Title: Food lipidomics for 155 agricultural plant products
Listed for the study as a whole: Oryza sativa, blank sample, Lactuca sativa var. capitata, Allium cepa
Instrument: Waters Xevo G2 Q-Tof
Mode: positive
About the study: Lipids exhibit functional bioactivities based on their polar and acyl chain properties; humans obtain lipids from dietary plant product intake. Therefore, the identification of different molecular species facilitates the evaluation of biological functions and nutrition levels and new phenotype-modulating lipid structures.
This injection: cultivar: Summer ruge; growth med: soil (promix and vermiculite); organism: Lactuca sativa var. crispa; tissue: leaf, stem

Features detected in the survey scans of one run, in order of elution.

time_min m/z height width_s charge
5.69 898.710 6.2e2 8 -
5.69 979.721 6.1e2 9 -
5.69 683.484 5.5e2 10 -
5.71 704.613 1.4e3 10 1
5.71 687.628 1.1e3 11 -
5.71 597.479 3.8e2 21 -
5.74 688.619 1.1e3 11 -
5.74 886.549 5.3e2 13 -
5.74 945.589 4.1e2 9 -
5.78 783.568 1.2e3 19 -
5.78 781.550 1.2e3 21 -
5.78 808.548 6.3e2 23 -
5.78 842.556 6.2e2 13 -
5.78 576.500 4.8e2 33 -
5.82 149.024 6.4e2 34 -
5.82 761.573 6.2e2 20 -
5.82 779.525 5.7e2 27 -
5.85 844.591 1.0e3 30 -
5.85 897.676 9.2e2 17 -
5.85 802.635 7.3e2 17 -
5.85 378.326 5.7e2 33 -
5.85 803.625 4.4e2 15 -
5.88 873.640 1.5e3 21 -
5.88 448.837 1.4e3 15 -
5.88 871.704 1.3e3 11 -
5.88 430.378 1.2e3 25 -
5.88 806.537 3.7e2 19 1
5.92 170.130 7.0e2 36 -
5.92 781.610 6.5e2 19 -
5.92 575.506 6.1e2 35 -
5.92 713.470 3.7e2 13 -
5.95 839.668 1.5e3 9 -
5.95 886.529 4.2e2 13 -
5.95 599.502 4.0e2 27 -
5.99 840.656 1.2e3 15 -
5.99 1029.773 8.4e2 10 -
5.99 188.962 7.7e2 21 -
5.99 855.664 7.6e2 7 -
5.99 449.339 6.2e2 7 -
5.99 536.429 5.8e2 10 -
